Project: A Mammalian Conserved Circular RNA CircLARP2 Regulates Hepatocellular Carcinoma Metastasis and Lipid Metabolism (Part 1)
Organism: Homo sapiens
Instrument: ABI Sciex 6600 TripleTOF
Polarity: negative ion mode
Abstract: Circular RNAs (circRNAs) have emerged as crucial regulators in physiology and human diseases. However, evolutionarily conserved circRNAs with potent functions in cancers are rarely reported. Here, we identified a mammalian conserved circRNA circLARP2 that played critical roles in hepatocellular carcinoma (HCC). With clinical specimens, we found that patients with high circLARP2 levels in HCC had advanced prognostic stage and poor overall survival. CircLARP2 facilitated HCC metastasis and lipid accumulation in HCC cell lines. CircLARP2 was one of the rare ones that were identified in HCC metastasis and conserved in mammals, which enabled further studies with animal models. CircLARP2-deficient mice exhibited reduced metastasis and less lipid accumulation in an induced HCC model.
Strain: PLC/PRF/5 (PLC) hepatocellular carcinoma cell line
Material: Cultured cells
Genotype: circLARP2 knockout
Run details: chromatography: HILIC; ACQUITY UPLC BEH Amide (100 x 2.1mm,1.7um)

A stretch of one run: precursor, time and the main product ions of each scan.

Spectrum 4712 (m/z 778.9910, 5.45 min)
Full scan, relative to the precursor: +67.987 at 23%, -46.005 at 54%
very strong (70-100%): 532.9841 | strong (30-70%): 410.9925,492.9875,614.9847,450.9778 | medium (10-30%): 141.0179,305.0213,368.9876,574.9919,328.9917,696.9842,223.0139,305.0311,451.0047,598.9294,614.9464 | weak (0-10%): 59.0104,286.9721,387.0114,411.9929,434.9438,516.9388

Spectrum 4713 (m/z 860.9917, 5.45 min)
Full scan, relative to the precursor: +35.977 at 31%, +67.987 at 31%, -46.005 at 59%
very strong (70-100%): 614.9813,696.9916 | strong (30-70%): 410.9839,532.9809,141.0179,305.0360 | medium (10-30%): 223.0181,450.9659,450.9749,492.9719,492.9844,574.9886,575.0156,778.9991,614.9429,59.0136,328.9841,387.0225,574.9684,615.9991,680.9334,697.9899

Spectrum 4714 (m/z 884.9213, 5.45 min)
very strong (70-100%): 638.9471,720.9392,802.9625 | strong (30-70%): 141.0195,497.0392,59.0158,450.9659,579.0457,579.0761,680.9554,720.9619 | medium (10-30%): 141.0279,328.9789,532.9517,556.9313,598.9363,598.9639,614.9743,615.0021,661.0534,696.9842,743.0566

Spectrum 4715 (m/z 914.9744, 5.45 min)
very strong (70-100%): 141.0145 | medium (10-30%): 223.0202,690.9764,712.9480,794.9594,59.0115,305.0262,387.0197,608.9850,690.9469,772.9908,794.9832 | weak (0-10%): 223.0307,305.0090,469.0320,526.9739,630.9559,638.9365,720.9392,854.9625

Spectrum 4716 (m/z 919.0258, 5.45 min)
very strong (70-100%): 656.9917 | strong (30-70%): 738.9944,574.9954,754.9740,590.9609 | medium (10-30%): 410.9782,141.0162,672.9708,492.9813,820.9799,672.9963,575.9965,836.9926,672.9490 | weak (0-10%): 469.0259,657.9897,715.0356,305.0286,493.9926,508.9575,551.0247,576.0234

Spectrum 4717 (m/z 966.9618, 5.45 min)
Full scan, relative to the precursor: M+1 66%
very strong (70-100%): 141.0145,802.9306,884.9673 | strong (30-70%): 305.0188,387.0363,411.0010,575.0088,656.9845,661.0461,672.9781,720.9506,743.0566,884.9214,884.9465 | medium (10-30%): 223.0118,305.0360,388.0182,471.0273,492.9813,638.9294,638.9614,657.0205

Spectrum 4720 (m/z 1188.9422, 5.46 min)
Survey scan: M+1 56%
very strong (70-100%): 1106.9409,1090.9777 | strong (30-70%): 1008.9782,1188.9562,141.0145,926.9791,1008.9514,1024.9392,1024.9662,844.9506 | medium (10-30%): 551.0280,762.9406,942.9404,1008.8889,1106.8942,223.0328,305.0262,387.0252,633.0188,762.9910,797.0288,844.9711

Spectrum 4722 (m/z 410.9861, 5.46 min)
very strong (70-100%): 246.9803 | strong (30-70%): 141.0179 | medium (10-30%): 59.0136 | weak (0-10%): 164.9775

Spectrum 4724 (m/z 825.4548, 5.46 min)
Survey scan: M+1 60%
very strong (70-100%): 825.4632 | weak (0-10%): 246.9848,141.0129,305.0189,328.9790,498.0359,712.9744,59.0136,223.0181,286.9650,410.9783,415.0590,469.0321,497.0706,498.0547,579.0221,580.0471,580.0775,598.9467,601.0291,617.9992,660.9740

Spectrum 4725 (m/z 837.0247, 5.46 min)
very strong (70-100%): 410.9811,574.9819 | strong (30-70%): 492.9907,656.9918 | medium (10-30%): 590.9542,672.9709 | weak (0-10%): 328.9790,508.9576,738.9831,825.4470,469.0260,141.0145,305.0238,426.9689,551.0413,575.9898,613.0490,739.0098,754.9973,387.0059,387.0170,411.9816

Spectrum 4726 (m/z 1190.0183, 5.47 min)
very strong (70-100%): 387.0170,410.9925,1107.9557 | strong (30-70%): 305.0238,141.0145,223.0286,492.9969,1025.9203,1025.9608,469.0199,469.0381,551.0182,552.0213,574.9853,633.0366,1107.9089 | medium (10-30%): 223.0139,492.9720,656.9990,715.0206,715.0357,739.0022

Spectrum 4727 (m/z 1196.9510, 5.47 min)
very strong (70-100%): 1114.9357,1196.9399 | strong (30-70%): 1032.9487 | medium (10-30%): 141.0195,950.9225 | weak (0-10%): 305.0115,633.0189,1114.8136,1155.9037,1155.9324,91.9155,110.0265,223.0181,305.0287,387.0114,469.0260,551.0479,618.8204,868.8771,868.9268,950.8748,950.9745

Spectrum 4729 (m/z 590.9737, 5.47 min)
very strong (70-100%): 141.0262 | strong (30-70%): 223.0223,328.9841,305.0311,263.0285 | medium (10-30%): 345.0197,246.9848,181.0170,223.0097,410.9897 | weak (0-10%): 59.0136,284.0613,285.0497,367.0657,427.0415,202.0401,327.9655,366.0596,387.0391,411.0153,411.0324,449.0523

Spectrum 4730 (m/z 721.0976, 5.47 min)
very strong (70-100%): 305.0140,415.0590,497.0580,141.0145,393.0721,579.0492 | strong (30-70%): 223.0181,415.0418,434.9380,475.0737,556.9646 | medium (10-30%): 89.0207,246.9759,246.9848,263.0057,305.0385,311.0733,328.9688,345.0092,387.0059,393.0861,394.0617

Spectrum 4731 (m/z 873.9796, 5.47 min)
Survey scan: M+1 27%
very strong (70-100%): 141.0129 | medium (10-30%): 305.0238,59.0169,223.0139 | weak (0-10%): 142.0225,387.0170,265.1224,328.9790,463.0230,475.0768,492.9720,497.0549,545.9602,546.0161,579.0593,612.0369,628.0087,628.9422,709.9536,710.0247,762.9446,814.3745

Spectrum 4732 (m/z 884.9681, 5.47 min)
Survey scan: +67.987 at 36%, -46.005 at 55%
very strong (70-100%): 638.9473,720.9507,141.0162,802.9745 | strong (30-70%): 579.0695,497.0392,661.0571,59.0158,556.9447,598.9502,638.9189,680.9812,743.0529 | medium (10-30%): 305.0360,387.0308,579.0323,622.9097,639.0787,680.9225,720.9054,223.0160,305.0189

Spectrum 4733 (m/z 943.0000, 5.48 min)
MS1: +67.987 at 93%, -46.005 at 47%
very strong (70-100%): 696.9731,778.9835 | strong (30-70%): 614.9849,762.9717,680.9518,141.0179,860.9923 | medium (10-30%): 860.9263,387.0197,532.9842,739.0022,844.9589,223.0139,305.0140,387.0363,410.9811,450.9809,574.9853,598.9399,821.0284,844.9263,59.0147

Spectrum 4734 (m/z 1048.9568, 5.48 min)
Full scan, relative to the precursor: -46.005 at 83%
very strong (70-100%): 884.9382,141.0145 | strong (30-70%): 305.0213,966.9523,966.9916,802.9586,743.0491,966.8868 | medium (10-30%): 469.0260,614.9883,720.9431,802.8909,802.9865,825.0555,844.9549,868.8895,907.0488,950.9008,51.9595,51.9797,223.0181,386.9949

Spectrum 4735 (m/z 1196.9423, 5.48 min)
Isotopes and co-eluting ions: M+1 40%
very strong (70-100%): 1114.9169,1114.9591 | strong (30-70%): 1032.9397,1032.9171 | medium (10-30%): 141.0145,950.9095,305.0140,387.0308,950.9398,1032.9984,1073.9192,1114.8278,1115.0013,1155.9180,1155.9609 | weak (0-10%): 59.0104,91.9492,223.0160,469.0199,562.0598,802.9427,868.9226

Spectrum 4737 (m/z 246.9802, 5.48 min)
very strong (70-100%): 59.0137 | weak (0-10%): 75.0092

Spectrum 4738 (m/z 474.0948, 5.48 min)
very strong (70-100%): 228.0850 | strong (30-70%): 146.0835,141.0180,59.0180,311.0636,333.0466 | medium (10-30%): 227.0908,267.0824,311.0785

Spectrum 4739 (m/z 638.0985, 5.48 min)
very strong (70-100%): 228.0808,392.0841 | strong (30-70%): 141.0130,411.9904,223.0225,311.0537,329.9944,392.1036,415.0478,434.9471 | medium (10-30%): 146.0784,299.0582,305.0166,310.0904,393.0613,411.9705,415.0364,474.9455,497.0427,497.0615

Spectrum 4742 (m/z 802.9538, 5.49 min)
very strong (70-100%): 638.9548 | strong (30-70%): 497.0427,556.9683,579.0598 | medium (10-30%): 141.0146,328.9767,328.9945,368.9718,393.0780,410.9814,497.0709,556.9319,638.9158,720.9399,720.9625,286.9700,310.0805,368.9934,387.0256,415.0335,415.0593,434.9266

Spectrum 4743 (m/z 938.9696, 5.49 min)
very strong (70-100%): 141.0230 | strong (30-70%): 59.0126,387.0256,446.9678,469.0263,528.9858,610.9915,796.9661 | medium (10-30%): 305.0166,492.9755,551.0219,557.0944,692.9805,714.9536,795.9549,796.9264,816.9073,816.9515,821.0008

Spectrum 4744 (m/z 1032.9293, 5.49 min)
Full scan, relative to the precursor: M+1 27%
very strong (70-100%): 141.0163,868.9357,950.9059 | strong (30-70%): 786.9302,868.9108,950.9406,950.9839,305.0265,469.0233,950.8799,951.9634,1032.9315 | medium (10-30%): 59.0137,387.0173,549.8252,551.0351,704.0919,705.0840,739.0066,787.0721,787.9594,820.9807

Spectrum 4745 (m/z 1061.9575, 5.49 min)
very strong (70-100%): 141.0180 | medium (10-30%): 979.9604,223.0120,305.0215,387.0339,469.0202,552.0151,634.0380,718.0264,814.9647,898.0032,950.9709,1020.9628 | weak (0-10%): 55.9059,55.9932,224.0204,387.0117,551.0153,633.0264,636.0209,715.0212,715.0475

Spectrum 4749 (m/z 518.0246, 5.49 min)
very strong (70-100%): 141.0197 | strong (30-70%): 190.0115,223.0183 | medium (10-30%): 108.0108 | weak (0-10%): 263.0128,59.0115,181.0039,246.9827,272.0192,305.0191,63.9598,116.9732,142.0226,191.0123,328.9716,328.9894,352.9339,435.9441

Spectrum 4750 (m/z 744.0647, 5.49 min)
very strong (70-100%): 334.0526 | strong (30-70%): 416.0475,305.0314,387.0145 | medium (10-30%): 141.0130,170.0441,252.0499,223.0120,498.0425 | weak (0-10%): 171.0277,190.0096,253.0369,417.0369,469.0081,498.0739,580.0645,59.0126,88.0398,108.0137,272.0099,282.9708,318.9968

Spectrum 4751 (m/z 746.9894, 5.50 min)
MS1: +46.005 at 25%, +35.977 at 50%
very strong (70-100%): 305.0215,387.0256 | strong (30-70%): 141.0146,223.0204,334.0551,318.9968,416.0389,500.9820,582.9886 | medium (10-30%): 170.0405,171.0203,252.0388,253.0257,337.1105,387.0421,416.0590,417.0483,469.0111,498.0551,501.0386,521.0207,574.9925

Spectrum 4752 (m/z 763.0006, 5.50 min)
very strong (70-100%): 598.9472 | strong (30-70%): 516.9362,141.0146,434.9384 | medium (10-30%): 305.0191,59.0137,352.9471,680.9523,354.0144,387.0256 | weak (0-10%): 272.0146,354.0276,516.9010,599.9518,599.9724,680.9780,190.0115,223.0162,253.0347,270.9334,334.0423,436.0027

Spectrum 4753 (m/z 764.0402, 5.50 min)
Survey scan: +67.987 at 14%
very strong (70-100%): 305.0191 | strong (30-70%): 436.0174,598.9472,387.0256,141.0180,223.0204 | medium (10-30%): 517.9462,599.9552,354.0144,59.0126,190.0096,272.0215,434.9413,435.9558,469.0111,516.9297,517.9622,518.0293,519.0468 | weak (0-10%): 410.9643,436.0556,437.0244

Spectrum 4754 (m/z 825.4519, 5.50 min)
very strong (70-100%): 305.0191,387.0117,334.0551,498.0520 | strong (30-70%): 141.0146,416.0475,416.0704,580.0543,170.0423,354.0224,387.0477,469.0142 | medium (10-30%): 190.0018,223.0141,272.0192,434.9384,436.0057,436.0291,436.0438,516.9297,518.0197,551.0021

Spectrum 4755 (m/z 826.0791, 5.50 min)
very strong (70-100%): 305.0191,416.0561,334.0500,498.0520,387.0283 | strong (30-70%): 416.0675,141.0130,469.0294,580.0645,170.0441,252.0477,662.0551 | medium (10-30%): 223.0246,410.9814,551.0317,580.0881,662.0732,126.9966,142.0176,280.9770,318.9843,335.0446

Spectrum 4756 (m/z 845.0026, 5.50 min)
very strong (70-100%): 598.9506,680.9487 | medium (10-30%): 762.9374,305.0240,516.9649,141.0213,599.9518,598.9197,434.9413 | weak (0-10%): 223.0162,334.0371,387.0283,410.9757,498.0520,517.9590,551.0351,825.4275,825.4678,826.4814,59.0104,59.0158,270.9357

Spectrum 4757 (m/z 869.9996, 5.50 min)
very strong (70-100%): 141.0163,410.9843,460.0801,493.0036,680.9487,705.9910 | strong (30-70%): 305.0142,305.0289,387.0201,459.9686,541.9886,574.9891,575.0026,598.9231,598.9472,623.9838,59.0126,212.0477,328.9920,387.0311,416.0532,444.0760

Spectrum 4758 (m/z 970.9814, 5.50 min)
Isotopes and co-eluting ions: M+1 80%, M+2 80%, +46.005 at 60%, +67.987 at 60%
very strong (70-100%): 141.0130,724.9901,806.9857 | strong (30-70%): 574.9958,642.9676,724.9673,738.9951,806.9618,305.0240,469.0111,560.9548,643.0032,664.9470,725.9968,739.0104,746.9962,806.9378,821.0129,888.9730,889.0107

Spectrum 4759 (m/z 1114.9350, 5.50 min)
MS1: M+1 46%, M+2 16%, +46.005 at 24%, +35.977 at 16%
very strong (70-100%): 1032.9180 | strong (30-70%): 950.9362,1114.9271,141.0180,868.9108,786.9263 | medium (10-30%): 868.9357,903.0168,950.8842,1032.8593,1033.9116,59.0126,91.9465,190.0154,305.0142,469.0202,642.9747,787.0366,787.0918,840.0938,868.8777,869.9922

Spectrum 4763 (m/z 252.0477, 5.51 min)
very strong (70-100%): 88.0384 | medium (10-30%): 59.0136

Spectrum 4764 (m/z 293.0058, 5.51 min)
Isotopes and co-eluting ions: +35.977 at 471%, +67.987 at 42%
very strong (70-100%): 211.0012 | strong (30-70%): 88.0410 | medium (10-30%): 78.9576 | weak (0-10%): 96.9743,138.9779,96.9660,162.9802

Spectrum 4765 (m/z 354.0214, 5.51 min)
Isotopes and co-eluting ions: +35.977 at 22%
very strong (70-100%): 108.0136 | strong (30-70%): 59.0169 | medium (10-30%): 63.9632,141.0179,190.0114,210.9991 | weak (0-10%): 145.9628,64.9695,190.0288,61.9851,78.9564,88.0384,127.0503,138.9762

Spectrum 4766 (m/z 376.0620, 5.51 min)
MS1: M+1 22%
very strong (70-100%): 130.0517 | medium (10-30%): 212.0536,130.0886 | weak (0-10%): 141.0195,108.0136,128.0342,210.9991,212.0004,59.0115,150.0449,212.0884

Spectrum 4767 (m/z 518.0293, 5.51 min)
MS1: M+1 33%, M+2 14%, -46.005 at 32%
very strong (70-100%): 141.0145 | strong (30-70%): 190.0191,108.0136 | medium (10-30%): 130.0533 | weak (0-10%): 130.0838,223.0223,59.0115,128.0358,212.0536,272.0236,272.0723,63.9609,145.9594,170.0458,212.0823,223.0076,224.0222,270.9401,272.0004,272.0537,305.0164,353.9427

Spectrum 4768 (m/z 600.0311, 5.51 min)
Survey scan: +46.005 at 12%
very strong (70-100%): 141.0162,190.0172 | medium (10-30%): 223.0223,305.0213,354.0141,272.0143 | weak (0-10%): 108.0092,435.9466,59.0115,142.0091,170.0495,243.0937,304.9967,353.9348,387.0142,387.0335,436.0082

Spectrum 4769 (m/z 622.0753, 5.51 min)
very strong (70-100%): 212.0557 | strong (30-70%): 294.0539,141.0179 | medium (10-30%): 376.0551,223.0223,212.0946,293.0067,305.0286 | weak (0-10%): 190.0133,130.0501,294.0033,359.9983,376.0905,59.0115,130.0565,210.9991,212.0045,272.0143,272.0560,286.9673,294.0202,294.0901

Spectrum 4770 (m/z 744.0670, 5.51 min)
very strong (70-100%): 334.0471,416.0528 | strong (30-70%): 305.0237,170.0421,387.0252,252.0452 | medium (10-30%): 141.0179,498.0484,223.0202 | weak (0-10%): 469.0168,212.0496,580.0470,59.0190,294.0612,335.0314,417.0537

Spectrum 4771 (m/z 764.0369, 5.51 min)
very strong (70-100%): 334.0574,305.0262,387.0197,416.0586 | strong (30-70%): 252.0408,223.0181,170.0403,498.0515 | medium (10-30%): 141.0179,436.0229,469.0198,354.0194,190.0249,272.0143,436.0023,516.9484,518.0096,522.0117,599.9512 | weak (0-10%): 88.0384,108.0150,212.0434

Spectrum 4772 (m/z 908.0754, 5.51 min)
very strong (70-100%): 416.0528,498.0515 | strong (30-70%): 387.0197,580.0436,662.0509 | medium (10-30%): 551.0345,305.0213,469.0259,141.0162,744.0605,334.0497,633.0330,848.4219 | weak (0-10%): 743.9724,170.0495,223.0181,417.0480,499.0555,581.0559,252.0452,354.0141,470.0276

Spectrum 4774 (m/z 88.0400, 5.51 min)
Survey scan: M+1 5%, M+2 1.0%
very strong (70-100%): 44.9962,88.0424

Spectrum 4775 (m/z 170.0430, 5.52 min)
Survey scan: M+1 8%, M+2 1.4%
very strong (70-100%): 88.0397 | medium (10-30%): 59.0136

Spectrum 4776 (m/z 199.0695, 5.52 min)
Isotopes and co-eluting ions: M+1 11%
very strong (70-100%): 88.0410

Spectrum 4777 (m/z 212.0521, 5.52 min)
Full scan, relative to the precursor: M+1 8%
very strong (70-100%): 130.0485 | strong (30-70%): 88.0424,128.0342 | medium (10-30%): 84.0464,78.9576 | weak (0-10%): 71.0114,130.0854,66.0385,96.9688,112.0371,59.0126,68.0554,73.0278,82.0310,86.0236

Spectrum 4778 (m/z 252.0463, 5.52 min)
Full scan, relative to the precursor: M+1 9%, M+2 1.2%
very strong (70-100%): 88.0397 | medium (10-30%): 59.0136

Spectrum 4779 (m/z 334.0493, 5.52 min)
very strong (70-100%): 88.0397 | medium (10-30%): 170.0403,59.0136 | weak (0-10%): 141.0179

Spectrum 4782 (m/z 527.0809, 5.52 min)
very strong (70-100%): 170.0421 | strong (30-70%): 199.0692 | medium (10-30%): 88.0397,141.0145 | weak (0-10%): 252.0497,281.0710,116.9701

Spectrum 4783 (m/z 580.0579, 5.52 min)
very strong (70-100%): 170.0421 | strong (30-70%): 141.0162 | medium (10-30%): 334.0445,252.0475 | weak (0-10%): 199.0731,88.0384,223.0181,305.0188

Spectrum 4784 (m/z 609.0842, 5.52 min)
very strong (70-100%): 170.0403 | medium (10-30%): 199.0711,141.0179,252.0430,334.0445,363.0761,281.0710 | weak (0-10%): 88.0410,223.0160,305.0237

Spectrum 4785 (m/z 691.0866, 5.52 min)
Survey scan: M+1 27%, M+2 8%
very strong (70-100%): 170.0440 | strong (30-70%): 334.0497,363.0735,252.0452,199.0652 | medium (10-30%): 141.0145,445.0800,416.0528,281.0733,305.0213 | weak (0-10%): 223.0181,88.0397,387.0335,498.0421

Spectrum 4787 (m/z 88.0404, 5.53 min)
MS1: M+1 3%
very strong (70-100%): 88.0424 | strong (30-70%): 44.9982,45.0019 | medium (10-30%): 40.0211

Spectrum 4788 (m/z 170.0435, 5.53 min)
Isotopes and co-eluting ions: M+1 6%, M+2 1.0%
very strong (70-100%): 88.0398 | medium (10-30%): 59.0126

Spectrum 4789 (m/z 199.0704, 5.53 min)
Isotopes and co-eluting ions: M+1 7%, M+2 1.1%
very strong (70-100%): 88.0398

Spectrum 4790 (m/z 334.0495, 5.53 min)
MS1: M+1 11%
very strong (70-100%): 88.0411 | medium (10-30%): 170.0441,59.0137 | weak (0-10%): 141.0146

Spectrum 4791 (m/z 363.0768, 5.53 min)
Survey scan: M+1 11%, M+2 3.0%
very strong (70-100%): 88.0398 | medium (10-30%): 199.0693,170.0404 | weak (0-10%): 59.0148

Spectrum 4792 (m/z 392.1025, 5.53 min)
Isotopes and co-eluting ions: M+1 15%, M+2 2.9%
very strong (70-100%): 88.0398 | strong (30-70%): 199.0693 | weak (0-10%): 170.0423
